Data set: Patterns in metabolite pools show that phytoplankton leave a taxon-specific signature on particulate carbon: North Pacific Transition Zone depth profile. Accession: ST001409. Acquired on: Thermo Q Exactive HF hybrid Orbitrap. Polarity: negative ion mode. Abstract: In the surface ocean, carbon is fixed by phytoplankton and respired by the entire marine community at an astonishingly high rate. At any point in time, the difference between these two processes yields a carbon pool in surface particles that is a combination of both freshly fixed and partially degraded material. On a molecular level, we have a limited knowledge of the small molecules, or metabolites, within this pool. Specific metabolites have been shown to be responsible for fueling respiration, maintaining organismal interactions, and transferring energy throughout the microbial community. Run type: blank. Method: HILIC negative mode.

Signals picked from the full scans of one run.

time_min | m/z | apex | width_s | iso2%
11.57 | 106.040 | 1.7e6 | 11 | -
11.57 | 115.003 | 6.4e5 | 11 | -
11.57 | 191.056 | 5.3e5 | 10 | -
11.58 | 60.983 | 8.2e5 | 7 | -
11.64 | 267.073 | 2.4e6 | 12 | -
11.64 | 123.901 | 1.9e6 | 4 | -
11.66 | 353.150 | 1.7e6 | 11 | -
11.66 | 389.127 | 1.5e6 | 11 | -
11.66 | 391.123 | 5.4e5 | 12 | -
11.66 | 60.967 | 5.2e5 | 13 | -
11.66 | 377.086 | 4.8e5 | 9 | -
11.67 | 348.870 | 6.5e5 | 202 | -
11.67 | 61.017 | 6.1e5 | 9 | -
11.70 | 165.019 | 1.0e6 | 11 | -
11.73 | 331.115 | 1.9e6 | 10 | -
11.73 | 125.899 | 8.3e5 | 64 | -
11.78 | 219.051 | 6.3e6 | 11 | 2
11.78 | 132.867 | 1.5e6 | 107 | -
11.82 | 90.970 | 6.3e5 | 57 | -
11.85 | 60.983 | 9.4e5 | 16 | -
11.85 | 83.024 | 6.8e5 | 10 | -
11.87 | 106.040 | 2.4e6 | 7 | -
11.87 | 107.035 | 8.5e5 | 8 | -
11.87 | 109.040 | 5.7e5 | 10 | -
11.88 | 132.056 | 6.4e5 | 6 | -
11.90 | 60.982 | 8.7e5 | 5 | -
11.91 | 60.870 | 6.2e5 | 14 | -
11.91 | 103.039 | 5.6e5 | 396 | -
11.96 | 165.019 | 1.4e6 | 10 | -
11.96 | 121.029 | 6.9e5 | 16 | -
11.99 | 351.042 | 2.5e6 | 11 | -
11.99 | 60.967 | 5.6e5 | 9 | -
12.06 | 123.901 | 2.0e6 | 46 | -
12.07 | 60.983 | 1.0e6 | 8 | -
12.10 | 90.970 | 7.2e5 | 24 | -
12.10 | 60.870 | 6.6e5 | 7 | -
12.12 | 106.040 | 2.6e6 | 4 | -
12.12 | 107.035 | 8.5e5 | 11 | -
12.12 | 125.899 | 8.1e5 | 160 | -
12.12 | 83.024 | 7.6e5 | 4 | -
12.15 | 346.872 | 8.0e5 | 216 | -
12.15 | 61.017 | 5.6e5 | 11 | -
12.16 | 60.967 | 8.3e5 | 10 | -
12.23 | 106.040 | 1.6e6 | 6 | -
12.26 | 60.870 | 6.2e5 | 7 | -
12.32 | 60.983 | 1.2e6 | 9 | -
12.32 | 61.002 | 5.3e5 | 8 | -
12.34 | 168.027 | 5.9e5 | 11 | -
12.37 | 315.082 | 5.7e5 | 7 | -
12.38 | 146.045 | 1.2e7 | 8 | 1
12.38 | 102.055 | 1.4e6 | 7 | -
12.38 | 128.034 | 1.1e6 | 8 | -
12.41 | 194.997 | 9.0e5 | 8 | -
12.44 | 60.983 | 8.5e5 | 8 | -
12.46 | 317.055 | 1.7e6 | 11 | -
12.49 | 106.040 | 1.5e6 | 7 | -
12.51 | 353.150 | 2.0e6 | 8 | -
12.54 | 389.127 | 1.0e6 | 10 | -
12.57 | 60.967 | 8.7e5 | 6 | -
12.58 | 60.983 | 1.1e6 | 16 | -
12.58 | 61.017 | 7.1e5 | 9 | -
12.60 | 132.029 | 2.0e6 | 8 | -
12.67 | 60.870 | 6.4e5 | 14 | -
12.78 | 60.983 | 1.1e6 | 6 | -
12.80 | 60.870 | 6.8e5 | 21 | -
12.83 | 60.967 | 9.2e5 | 8 | -
12.88 | 80.916 | 5.7e5 | 120 | -
12.90 | 60.983 | 1.1e6 | 8 | -
13.02 | 106.040 | 1.8e6 | 6 | -
13.03 | 60.967 | 8.9e5 | 8 | -
13.08 | 60.983 | 1.1e6 | 15 | -
13.08 | 61.001 | 5.7e5 | 7 | -
13.11 | 121.043 | 8.5e6 | 8 | -
13.13 | 117.018 | 1.1e6 | 8 | -
13.24 | 171.016 | 1.2e6 | 8 | -
13.24 | 60.967 | 7.8e5 | 6 | -
13.32 | 60.008 | 2.0e6 | 102 | -
13.33 | 103.998 | 7.7e5 | 19 | -
13.35 | 179.056 | 4.9e5 | 10 | -
13.36 | 60.983 | 9.8e5 | 7 | -
13.36 | 83.024 | 5.3e5 | 10 | -
13.44 | 106.040 | 2.5e6 | 4 | -
13.44 | 107.035 | 9.1e5 | 6 | -
13.44 | 109.040 | 6.8e5 | 6 | -
13.44 | 132.056 | 6.1e5 | 4 | -
13.45 | 60.870 | 7.6e5 | 17 | -
13.45 | 61.017 | 7.0e5 | 8 | -
13.47 | 114.935 | 9.0e5 | 156 | -
13.53 | 60.983 | 1.0e6 | 6 | -
13.61 | 61.017 | 5.0e5 | 8 | -
13.64 | 103.003 | 2.1e6 | 6 | -
13.64 | 60.983 | 1.2e6 | 14 | -
13.69 | 61.017 | 7.5e5 | 7 | -
13.72 | 60.982 | 7.5e5 | 5 | -
13.76 | 133.013 | 6.3e6 | 9 | -
13.78 | 248.974 | 1.8e7 | 4 | -
13.81 | 165.019 | 7.4e5 | 11 | -
13.81 | 115.003 | 5.1e5 | 10 | -
13.84 | 106.040 | 1.8e6 | 9 | -
13.85 | 61.001 | 1.1e6 | 55 | -
